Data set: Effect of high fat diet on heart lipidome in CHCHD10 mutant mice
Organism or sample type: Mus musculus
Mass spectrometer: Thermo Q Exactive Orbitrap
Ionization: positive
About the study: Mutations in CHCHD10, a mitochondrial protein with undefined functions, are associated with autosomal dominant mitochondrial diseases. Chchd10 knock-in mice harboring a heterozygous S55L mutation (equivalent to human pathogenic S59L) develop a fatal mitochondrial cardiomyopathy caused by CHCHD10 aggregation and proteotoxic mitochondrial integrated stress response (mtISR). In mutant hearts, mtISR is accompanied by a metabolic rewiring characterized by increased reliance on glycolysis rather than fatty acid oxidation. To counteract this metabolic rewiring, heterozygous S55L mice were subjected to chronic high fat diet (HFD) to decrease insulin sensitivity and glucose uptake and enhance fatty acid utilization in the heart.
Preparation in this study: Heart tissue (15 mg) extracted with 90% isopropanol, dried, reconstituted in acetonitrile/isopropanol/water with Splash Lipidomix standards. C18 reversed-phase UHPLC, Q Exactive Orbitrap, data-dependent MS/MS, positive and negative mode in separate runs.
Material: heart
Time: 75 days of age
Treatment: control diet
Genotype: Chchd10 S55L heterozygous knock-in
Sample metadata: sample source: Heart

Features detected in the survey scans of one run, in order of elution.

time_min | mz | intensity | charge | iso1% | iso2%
12.38 | 802.5940 | 5.3e5 | 1 | 55 | 12
12.42 | 282.2785 | 2.9e5 | 1 | 15 | -
12.42 | 862.5573 | 2.5e5 | 1 | 57 | -
12.46 | 321.3145 | 3.2e6 | 1 | 25 | 3
12.46 | 360.3227 | 1.1e6 | 1 | 22 | -
12.46 | 303.3040 | 6.8e5 | 1 | 25 | -
12.46 | 649.6588 | 2.6e5 | 1 | 40 | -
12.48 | 339.2885 | 3.3e5 | 1 | 17 | -
12.48 | 312.3253 | 3.0e5 | 1 | 17 | -
12.48 | 547.5191 | 2.9e5 | 1 | 42 | -
12.48 | 335.2574 | 2.8e5 | 1 | 18 | -
12.48 | 422.2929 | 2.5e5 | 1 | 32 | -
12.48 | 441.2968 | 2.3e5 | 1 | 40 | -
12.50 | 832.5104 | 2.3e6 | 1 | 49 | 17
12.50 | 854.4923 | 7.1e5 | 1 | 61 | -
12.50 | 419.3148 | 4.1e5 | - | - | -
12.50 | 876.4738 | 3.0e5 | 1 | 59 | -
12.52 | 512.4665 | 4.0e5 | 1 | 32 | -
12.54 | 786.5992 | 2.7e5 | 1 | 51 | -
12.63 | 612.1620 | 2.2e5 | 1 | 54 | 40
12.69 | 828.5524 | 1.5e6 | 1 | 55 | 17
12.69 | 905.5137 | 4.5e5 | 1 | 57 | 16
12.69 | 800.5785 | 3.4e5 | 1 | 53 | -
12.69 | 826.5944 | 3.0e5 | 1 | 51 | 13
12.69 | 850.5351 | 2.5e5 | 1 | 54 | 19
12.69 | 883.5317 | 2.4e5 | 1 | 52 | 18
12.69 | 927.4965 | 2.1e5 | 1 | 58 | 14
12.71 | 900.5584 | 6.4e5 | 1 | 52 | 17
12.71 | 623.5028 | 4.1e5 | 1 | 45 | 11
12.75 | 552.1962 | 2.5e5 | 1 | 49 | 33
12.77 | 778.5369 | 4.5e5 | 1 | 51 | -
12.83 | 802.5944 | 3.8e5 | 1 | 46 | 17
12.92 | 728.5215 | 4.2e5 | 1 | 47 | 15
12.94 | 612.1622 | 2.5e5 | 1 | 51 | 33
12.96 | 808.5112 | 3.6e5 | 1 | 58 | 16
13.04 | 838.5583 | 5.8e5 | 1 | 55 | 16
13.04 | 339.2889 | 2.1e5 | 1 | 29 | -
13.04 | 821.5315 | 1.9e5 | 1 | 53 | 17
13.06 | 869.3717 | 7.2e5 | 1 | 56 | 21
13.06 | 891.3535 | 4.7e5 | 1 | 60 | 18
13.06 | 843.5134 | 4.1e5 | 1 | 53 | 17
13.06 | 970.4924 | 4.1e5 | - | - | -
13.06 | 914.4301 | 3.2e5 | 1 | 61 | 21
13.06 | 599.5027 | 2.5e5 | 1 | 40 | -
13.06 | 956.4767 | 2.1e5 | 1 | 61 | 16
13.08 | 971.4970 | 4.6e5 | 1 | 43 | 13
13.08 | 876.5584 | 3.0e5 | 1 | 55 | -
13.08 | 907.3273 | 3.0e5 | 1 | 56 | 21
13.08 | 886.3985 | 2.7e5 | 1 | 72 | 21
13.08 | 881.5132 | 2.4e5 | 1 | 57 | -
13.10 | 944.5610 | 2.4e5 | 1 | 58 | 16
13.12 | 927.5346 | 1.1e6 | 1 | 48 | 16
13.12 | 949.5163 | 6.0e5 | 1 | 49 | 16
13.12 | 601.5185 | 2.0e5 | 1 | 41 | 9
13.16 | 1169.7141 | 4.8e5 | 1 | 66 | 24
13.18 | 754.5369 | 1.9e6 | 1 | 45 | 12
13.18 | 312.3255 | 1.6e6 | 1 | 20 | 3
13.18 | 1191.6974 | 2.7e5 | 1 | 64 | 25
13.26 | 1153.7192 | 7.0e5 | 1 | 64 | 26
13.26 | 1175.7009 | 4.2e5 | 1 | 64 | 23
13.26 | 827.5378 | 2.1e5 | - | - | -
13.26 | 573.4870 | 1.9e5 | 1 | 44 | -
13.28 | 717.5530 | 3.8e5 | 1 | 43 | 9
13.30 | 786.5996 | 2.0e5 | - | - | -
13.33 | 800.5782 | 2.2e5 | 1 | 46 | -
13.37 | 786.5056 | 4.6e5 | 1 | 52 | 13
13.41 | 858.5266 | 2.3e5 | 1 | 72 | -
13.47 | 769.4978 | 6.4e5 | 1 | 45 | -
13.47 | 311.2575 | 3.4e5 | 1 | 23 | -
13.47 | 791.4797 | 2.9e5 | 1 | 41 | -
13.49 | 747.5156 | 3.8e5 | 1 | 48 | -
13.51 | 778.5368 | 3.8e6 | 1 | 51 | -
13.51 | 764.5430 | 4.9e5 | 1 | 48 | 15
13.53 | 800.5183 | 2.8e5 | 1 | 58 | -
13.59 | 628.6128 | 5.0e5 | 1 | 42 | 11
13.59 | 452.5181 | 4.6e5 | 1 | 40 | -
13.59 | 819.5124 | 4.6e5 | 1 | 44 | 15
13.59 | 814.5581 | 3.9e5 | 1 | 48 | 17
13.59 | 1179.7347 | 2.1e5 | 1 | 67 | -
13.61 | 961.5266 | 2.8e5 | 1 | 58 | 23
13.63 | 608.4639 | 1.0e6 | 1 | 36 | 11
13.63 | 892.5234 | 3.0e5 | 1 | 62 | 28
13.63 | 887.5118 | 2.5e5 | 1 | 61 | 22
13.65 | 876.5495 | 1.5e6 | 1 | 60 | 24
13.65 | 802.5340 | 1.3e6 | - | - | -
13.65 | 884.5412 | 1.2e6 | 1 | 65 | 21
13.69 | 906.5210 | 4.7e5 | 1 | 70 | 34
13.69 | 928.5021 | 2.1e5 | - | - | -
13.71 | 827.5370 | 3.7e5 | - | - | -
13.73 | 599.5024 | 1.3e6 | 1 | 45 | 11
13.73 | 793.4974 | 9.6e5 | 1 | 52 | -
13.73 | 900.5577 | 7.2e5 | 1 | 62 | -
13.73 | 815.4790 | 4.9e5 | 1 | 47 | -
13.73 | 623.5024 | 4.9e5 | 1 | 46 | -
13.73 | 326.3411 | 3.3e5 | 1 | 24 | -
13.73 | 883.5309 | 2.8e5 | - | - | -
13.73 | 927.4945 | 2.0e5 | - | - | -
13.75 | 788.5422 | 1.5e6 | 1 | 48 | -
13.75 | 905.5137 | 5.4e5 | - | - | -
13.75 | 771.5156 | 4.9e5 | 1 | 44 | -
13.75 | 313.2730 | 2.7e5 | 1 | 26 | -
13.77 | 642.6286 | 2.5e5 | 1 | 31 | -
13.79 | 880.5832 | 8.1e5 | 1 | 57 | -
13.79 | 836.5202 | 3.2e5 | 1 | 55 | 15
13.83 | 675.5423 | 2.4e6 | 1 | 38 | 9
13.83 | 786.5990 | 1.4e6 | 1 | 52 | -
13.83 | 810.5987 | 5.7e5 | 1 | 58 | -
13.83 | 760.5835 | 5.3e5 | 1 | 47 | -
13.86 | 678.5055 | 8.0e5 | 1 | 39 | 12
13.86 | 697.5244 | 3.1e5 | 1 | 45 | 16
13.90 | 926.5740 | 3.3e5 | 1 | 54 | 25
13.92 | 931.5283 | 2.0e5 | 1 | 57 | 21
13.94 | 649.5177 | 2.1e5 | 1 | 42 | -
13.95 | 826.5339 | 7.6e5 | - | - | -
13.95 | 842.5064 | 2.0e5 | - | - | -
13.97 | 817.4944 | 2.4e6 | 1 | 53 | 18
13.97 | 811.4826 | 1.2e6 | 1 | 46 | 18
13.97 | 755.5161 | 9.0e5 | 1 | 54 | 18
13.97 | 818.5888 | 5.0e5 | 1 | 46 | 18
13.97 | 882.5888 | 4.9e5 | 1 | 46 | 14
13.97 | 902.4724 | 4.2e5 | 1 | 57 | 15
13.97 | 874.6504 | 3.9e5 | 1 | 47 | -
13.97 | 833.4685 | 3.5e5 | 1 | 39 | 14
13.97 | 879.4636 | 3.1e5 | 1 | 48 | -
13.97 | 826.4456 | 2.1e5 | 1 | 71 | -
13.99 | 802.5337 | 1.3e6 | 1 | 53 | -
13.99 | 763.5083 | 3.2e5 | 1 | 25 | -
13.99 | 885.4811 | 3.0e5 | - | - | -
13.99 | 590.4800 | 2.3e5 | - | - | -
14.01 | 494.5647 | 3.1e5 | 1 | 45 | -
14.05 | 705.5239 | 9.4e5 | 1 | 24 | -
14.07 | 874.5558 | 1.9e5 | 1 | 73 | -
14.09 | 808.5106 | 3.0e6 | 1 | 49 | 14
14.11 | 704.5205 | 2.2e6 | - | - | -
14.11 | 852.4772 | 2.4e5 | - | - | -
14.13 | 850.2491 | 5.6e5 | 1 | 84 | 54
14.13 | 546.4871 | 2.8e5 | - | - | -
14.15 | 723.5387 | 3.7e6 | 1 | 41 | 15
14.15 | 776.5169 | 7.3e5 | 1 | 47 | -
14.15 | 728.5214 | 4.0e5 | 1 | 47 | -
14.15 | 726.5017 | 2.0e5 | - | - | -
14.17 | 788.5172 | 2.8e5 | - | - | -
14.17 | 950.5226 | 2.7e5 | - | - | -
14.17 | 931.5070 | 2.3e5 | - | - | -
14.17 | 792.4928 | 1.9e5 | - | - | -
14.19 | 953.5018 | 7.6e5 | 1 | 59 | -
14.19 | 739.5136 | 5.9e5 | 1 | 54 | -
14.19 | 985.6746 | 4.0e5 | - | - | -
14.19 | 842.0585 | 2.8e5 | - | - | -
14.19 | 804.6092 | 2.7e5 | - | - | -
14.19 | 788.0457 | 2.2e5 | - | - | -
14.21 | 937.5261 | 4.0e6 | 1 | 51 | 18
14.21 | 853.0520 | 9.6e5 | - | - | -
14.21 | 910.5067 | 7.7e5 | 1 | 63 | 40
14.21 | 889.6216 | 6.1e5 | 1 | 45 | -
14.21 | 914.5208 | 4.8e5 | 1 | 67 | -
14.21 | 705.5521 | 4.3e5 | - | - | -
14.21 | 986.6760 | 4.1e5 | - | - | -
14.21 | 988.5239 | 2.9e5 | 1 | 82 | -
14.21 | 932.4939 | 2.8e5 | - | - | -
14.21 | 1039.4796 | 2.6e5 | - | - | -
14.21 | 742.5368 | 2.3e5 | - | - | -
14.21 | 373.3209 | 2.1e5 | - | - | -
14.23 | 834.5252 | 3.1e6 | 1 | 49 | 21
14.23 | 920.5367 | 1.2e6 | 1 | 70 | -
14.23 | 856.5079 | 1.0e6 | - | - | -
14.23 | 768.5525 | 8.2e5 | 1 | 47 | 25
14.23 | 434.7606 | 3.5e5 | 2 | 56 | -
14.23 | 878.4901 | 3.0e5 | - | - | -
14.23 | 982.5088 | 2.1e5 | - | - | -
14.23 | 475.2960 | 2.0e5 | - | - | -
14.23 | 741.3907 | 2.0e5 | - | - | -
14.25 | 830.4611 | 6.2e5 | - | - | -
14.25 | 972.5045 | 3.7e5 | - | - | -
14.25 | 835.5830 | 2.5e5 | - | - | -
14.27 | 888.6203 | 8.9e5 | - | - | -
14.29 | 874.6038 | 5.4e5 | 1 | 60 | -
14.29 | 549.4868 | 2.1e5 | - | - | -
14.29 | 684.2015 | 1.9e5 | - | - | -
14.29 | 758.2193 | 1.9e5 | - | - | -
14.29 | 917.4488 | 1.9e5 | - | - | -
14.31 | 736.4898 | 4.8e5 | 1 | 51 | -
14.31 | 829.5515 | 2.1e5 | - | - | -
14.33 | 818.5873 | 1.9e5 | - | - | -
14.35 | 971.4825 | 3.3e5 | - | - | -
14.35 | 913.4512 | 2.7e5 | - | - | -
14.35 | 822.5258 | 2.2e5 | - | - | -
14.35 | 826.5924 | 2.1e5 | 1 | 51 | -
14.35 | 960.6512 | 2.0e5 | - | - | -
14.37 | 965.4633 | 3.4e5 | 1 | 77 | -
14.37 | 814.5576 | 2.6e5 | 1 | 38 | -
14.39 | 903.4946 | 2.3e6 | 1 | 55 | 25
14.39 | 897.4839 | 2.3e6 | 1 | 46 | 22
14.39 | 818.5074 | 5.7e5 | 1 | 67 | 31
14.39 | 919.4688 | 3.6e5 | - | - | -
14.39 | 915.4500 | 3.4e5 | - | - | -
14.39 | 313.2728 | 2.3e5 | - | - | -
14.41 | 802.5337 | 2.1e6 | 1 | 49 | -
14.41 | 988.4725 | 4.4e5 | - | - | -
14.41 | 862.5422 | 4.3e5 | - | - | -
14.42 | 774.5645 | 3.8e5 | 1 | 57 | -
14.44 | 982.4533 | 2.3e5 | - | - | -
14.46 | 812.5198 | 2.4e6 | 1 | 53 | 16
14.46 | 738.5049 | 1.2e6 | 1 | 51 | -
14.46 | 802.5911 | 3.4e5 | 1 | 56 | -
14.46 | 760.4863 | 2.7e5 | 1 | 38 | -
14.46 | 628.5273 | 2.2e5 | - | - | -
14.48 | 727.5731 | 3.4e5 | 1 | 27 | -
14.48 | 941.4647 | 2.9e5 | 1 | 70 | 48
14.50 | 810.5972 | 2.8e5 | 1 | 77 | -
14.50 | 800.5778 | 2.6e5 | 1 | 45 | -
14.50 | 798.5620 | 1.9e5 | 1 | 23 | -
14.50 | 992.4844 | 1.8e5 | - | - | -
14.52 | 929.5100 | 2.1e6 | 1 | 59 | 20
14.52 | 923.4993 | 2.1e6 | 1 | 54 | 22
14.52 | 840.5727 | 8.4e5 | 1 | 49 | 19
14.52 | 786.5996 | 6.9e5 | 1 | 66 | -
14.52 | 800.4607 | 5.0e5 | 1 | 37 | -
14.52 | 930.6031 | 4.6e5 | 1 | 56 | 20
14.52 | 770.5109 | 3.8e5 | 1 | 51 | -
14.52 | 760.5827 | 3.6e5 | 1 | 39 | -
14.52 | 945.4842 | 3.4e5 | 1 | 49 | -
14.52 | 823.5459 | 3.0e5 | 1 | 57 | -
14.52 | 742.5364 | 2.9e5 | 1 | 53 | -
14.52 | 788.6153 | 2.3e5 | 1 | 39 | -
14.52 | 662.9463 | 2.2e5 | - | - | -
14.52 | 939.4640 | 2.1e5 | 1 | 41 | -
14.52 | 938.4613 | 2.0e5 | - | - | -
14.54 | 784.4861 | 1.6e6 | 1 | 55 | 13
14.54 | 1014.4876 | 3.4e5 | 1 | 51 | 25
14.54 | 739.3741 | 2.9e5 | - | - | -
14.54 | 387.2884 | 2.5e5 | 1 | 30 | -
14.56 | 826.5342 | 3.9e5 | - | - | -
14.56 | 991.4803 | 3.2e5 | - | - | -
14.58 | 752.5180 | 3.3e6 | 1 | 43 | -
14.58 | 880.5829 | 2.4e6 | 1 | 58 | 18
14.58 | 806.4686 | 3.8e5 | 1 | 46 | 17
14.58 | 816.5742 | 2.2e5 | 1 | 57 | -
14.58 | 997.4979 | 2.1e5 | 1 | 82 | -
14.60 | 768.4923 | 7.7e5 | 1 | 46 | -
14.60 | 928.5882 | 2.6e5 | 1 | 56 | -
14.60 | 821.5295 | 1.9e5 | - | - | -
14.62 | 837.4956 | 3.8e5 | 1 | 44 | -
14.62 | 820.5058 | 1.9e5 | - | - | -
14.72 | 964.4730 | 2.5e5 | 1 | 46 | -
14.74 | 879.4936 | 1.2e6 | 1 | 47 | -
14.76 | 784.5124 | 1.5e6 | 1 | 52 | 13
14.76 | 873.4821 | 6.3e5 | 1 | 57 | 17
14.76 | 814.5324 | 2.6e5 | 1 | 44 | -
14.76 | 895.4675 | 2.0e5 | - | - | -
14.78 | 835.5302 | 3.6e6 | 1 | 50 | 17
14.78 | 792.5514 | 3.1e6 | 1 | 53 | 15
14.78 | 704.5214 | 9.0e5 | 1 | 47 | -
14.78 | 814.6014 | 2.3e5 | - | - | -
14.80 | 788.5575 | 7.1e5 | - | - | -
14.80 | 796.5138 | 3.4e5 | - | - | -
14.80 | 687.1815 | 2.1e5 | - | - | -
14.82 | 613.2704 | 4.6e5 | - | - | -
14.84 | 863.5104 | 9.2e5 | 1 | 50 | -
14.84 | 886.5068 | 4.3e5 | - | - | -
14.84 | 528.4976 | 2.7e5 | - | - | -
14.86 | 896.5348 | 1.2e6 | 1 | 58 | -
14.86 | 804.0445 | 5.7e5 | - | - | -
14.86 | 832.5089 | 4.9e5 | 1 | 84 | -
14.86 | 789.5603 | 3.9e5 | - | - | -
14.86 | 958.5047 | 3.4e5 | - | - | -
14.86 | 686.1800 | 3.4e5 | - | - | -
14.86 | 738.6458 | 3.2e5 | - | - | -
14.86 | 818.0555 | 2.7e5 | - | - | -
14.86 | 422.7609 | 2.6e5 | - | - | -
14.86 | 765.5208 | 2.5e5 | - | - | -
14.88 | 810.5258 | 2.5e6 | 1 | 61 | -
14.88 | 794.5076 | 1.8e6 | 1 | 62 | -
14.88 | 961.6724 | 4.6e5 | 1 | 84 | -
14.88 | 702.5459 | 3.9e5 | - | - | -
14.88 | 1015.4834 | 3.7e5 | - | - | -
14.88 | 926.5225 | 3.6e5 | - | - | -
14.88 | 948.5005 | 3.2e5 | - | - | -
14.88 | 703.5503 | 3.1e5 | - | - | -
14.88 | 868.5281 | 3.1e5 | - | - | -
14.88 | 793.0530 | 2.7e5 | - | - | -
14.89 | 913.5259 | 3.0e6 | 1 | 57 | 22
14.89 | 829.0524 | 1.1e6 | 1 | 23 | -
14.89 | 890.5201 | 4.4e5 | 1 | 59 | -
14.89 | 826.0430 | 3.0e5 | - | - | -
14.89 | 965.5398 | 3.0e5 | - | - | -
14.91 | 861.5456 | 3.8e6 | 1 | 52 | 17
14.91 | 864.6181 | 1.1e6 | 1 | 59 | 18
14.91 | 905.5089 | 1.0e6 | 1 | 57 | -
14.91 | 899.4971 | 7.7e5 | 1 | 43 | -
14.91 | 549.4865 | 5.8e5 | - | - | -
14.91 | 817.5582 | 4.3e5 | - | - | -
14.91 | 809.6815 | 4.2e5 | 1 | 30 | -
14.91 | 909.5371 | 2.6e5 | - | - | -
14.91 | 1015.6356 | 2.4e5 | - | - | -
14.93 | 786.5965 | 6.6e5 | - | - | -
14.93 | 850.6057 | 5.1e5 | - | - | -
14.95 | 630.4931 | 3.0e5 | - | - | -
14.95 | 880.4933 | 2.1e5 | - | - | -
14.97 | 438.3775 | 2.0e5 | - | - | -
14.99 | 712.4899 | 4.2e5 | 1 | 52 | -
14.99 | 550.4901 | 2.5e5 | - | - | -
14.99 | 743.4832 | 2.1e5 | - | - | -
14.99 | 802.5931 | 2.0e5 | 1 | 71 | -
14.99 | 1066.3335 | 1.9e5 | - | - | -
14.99 | 815.5418 | 1.9e5 | - | - | -
15.01 | 854.5642 | 2.5e6 | 1 | 52 | -
15.01 | 764.5578 | 1.5e6 | 1 | 51 | 16
15.01 | 818.5644 | 1.2e6 | 1 | 53 | -
15.01 | 917.4611 | 3.3e5 | - | - | -
15.01 | 990.4869 | 1.9e5 | - | - | -
15.03 | 570.4568 | 1.9e5 | - | - | -
15.05 | 818.5075 | 1.4e6 | 1 | 46 | -
15.05 | 826.4759 | 1.2e6 | 1 | 47 | -
15.05 | 870.5396 | 5.8e5 | 1 | 65 | -
15.05 | 766.5353 | 2.3e5 | 1 | 31 | -
15.07 | 832.4825 | 1.5e6 | 1 | 58 | 13
15.07 | 626.2138 | 1.1e6 | 1 | 55 | 40
15.07 | 647.5021 | 3.4e5 | 1 | 58 | -
15.07 | 848.4578 | 2.1e5 | - | - | -
15.07 | 753.5233 | 2.0e5 | - | - | -
15.07 | 900.4680 | 1.9e5 | - | - | -
15.09 | 464.4453 | 1.6e6 | 1 | 44 | 13
15.09 | 792.5153 | 1.3e6 | 1 | 50 | -
15.09 | 504.4376 | 1.0e6 | 1 | 53 | 13
15.09 | 482.4558 | 7.0e5 | 1 | 49 | 18
15.09 | 721.5842 | 5.9e5 | 1 | 47 | -
15.09 | 887.5107 | 5.8e5 | 1 | 68 | -
15.09 | 894.4540 | 2.0e5 | - | - | -
15.11 | 692.5208 | 4.2e5 | 1 | 32 | 21
15.11 | 814.4967 | 3.6e5 | 1 | 50 | 13
15.11 | 727.5137 | 3.2e5 | 1 | 60 | -
15.11 | 520.4119 | 3.1e5 | 1 | 43 | -
15.13 | 711.5398 | 1.8e6 | 1 | 44 | 14
15.13 | 366.3722 | 1.4e6 | 1 | 25 | -
15.13 | 1104.6824 | 2.8e5 | - | - | -
15.15 | 760.5122 | 3.6e6 | 1 | 44 | -
15.15 | 770.5020 | 2.2e5 | - | - | -
15.19 | 1103.6784 | 4.1e5 | - | - | -
15.19 | 638.4977 | 2.3e5 | - | - | -
15.19 | 662.9456 | 2.0e5 | - | - | -
15.21 | 790.5716 | 1.5e6 | - | - | -
15.21 | 340.3564 | 4.4e5 | - | - | -
15.21 | 769.4967 | 3.7e5 | - | - | -
15.21 | 824.5776 | 2.2e5 | - | - | -
15.23 | 760.4853 | 9.6e5 | 1 | 47 | -
15.23 | 886.5530 | 8.2e5 | - | - | -
15.23 | 447.3457 | 2.4e5 | 1 | 39 | -
15.23 | 1087.6825 | 2.2e5 | - | - | -
15.25 | 741.5143 | 2.7e5 | - | - | -
15.27 | 889.5262 | 3.9e6 | 1 | 51 | 17
15.27 | 372.3184 | 1.1e6 | - | - | -
15.27 | 862.5071 | 6.1e5 | - | - | -
15.27 | 902.5272 | 4.1e5 | - | - | -
15.29 | 1195.3290 | 1.5e6 | 1 | 84 | -
15.29 | 905.5027 | 1.1e6 | - | - | -
15.29 | 991.4875 | 7.1e5 | - | - | -
15.29 | 991.6360 | 4.7e5 | - | - | -
15.30 | 805.0500 | 3.1e6 | 1 | 19 | -
15.30 | 626.5212 | 1.1e6 | 1 | 25 | -
15.30 | 791.5748 | 9.2e5 | - | - | -
15.30 | 810.6006 | 7.0e5 | - | - | -
15.30 | 875.5432 | 6.1e5 | - | - | -
15.32 | 872.5344 | 2.4e6 | - | - | -
15.32 | 786.5279 | 1.7e6 | 1 | 48 | -
15.32 | 801.5398 | 1.1e6 | - | - | -
15.32 | 740.5149 | 1.0e6 | - | - | -
15.32 | 866.5211 | 9.0e5 | - | - | -
15.32 | 1184.3391 | 7.3e5 | 2 | 196 | -
15.32 | 808.5067 | 5.1e5 | - | - | -
15.34 | 814.5737 | 2.9e6 | 1 | 65 | -
15.34 | 1195.8305 | 2.1e6 | 1 | 38 | -
15.34 | 793.5591 | 1.3e6 | 2 | 111 | -
15.34 | 868.5308 | 1.1e6 | 1 | 72 | -
15.34 | 937.6759 | 9.7e5 | - | - | -
15.34 | 410.7608 | 5.3e5 | 2 | 38 | -
15.36 | 569.5406 | 1.4e6 | - | - | -
15.36 | 851.5511 | 6.9e5 | - | - | -
15.38 | 802.0441 | 8.1e5 | - | - | -
15.38 | 826.6018 | 7.9e5 | 1 | 53 | -
15.38 | 846.5964 | 7.4e5 | - | - | -
15.38 | 884.4923 | 6.1e5 | - | - | -
15.38 | 781.9900 | 5.3e5 | - | - | -
15.40 | 861.5453 | 2.5e6 | 1 | 57 | 18
15.40 | 762.5079 | 1.3e6 | 1 | 68 | -
15.40 | 874.5417 | 9.1e5 | - | - | -
15.40 | 841.6232 | 7.4e5 | - | - | -
15.40 | 906.5085 | 5.8e5 | - | - | -
15.40 | 792.0411 | 3.5e5 | 2 | 133 | -
15.42 | 718.5373 | 8.8e5 | - | - | -
15.42 | 867.5206 | 5.5e5 | - | - | -
15.42 | 850.6106 | 3.1e5 | - | - | -
15.44 | 883.5324 | 1.6e6 | 1 | 74 | -
15.44 | 938.6789 | 6.7e5 | - | - | -
15.44 | 838.5338 | 4.4e5 | - | - | -
15.44 | 824.5286 | 3.2e5 | - | - | -
15.44 | 599.5007 | 3.0e5 | - | - | -
15.46 | 840.6222 | 1.2e6 | - | - | -
15.46 | 688.4889 | 1.1e6 | 1 | 47 | -
15.46 | 724.6293 | 4.7e5 | - | - | -
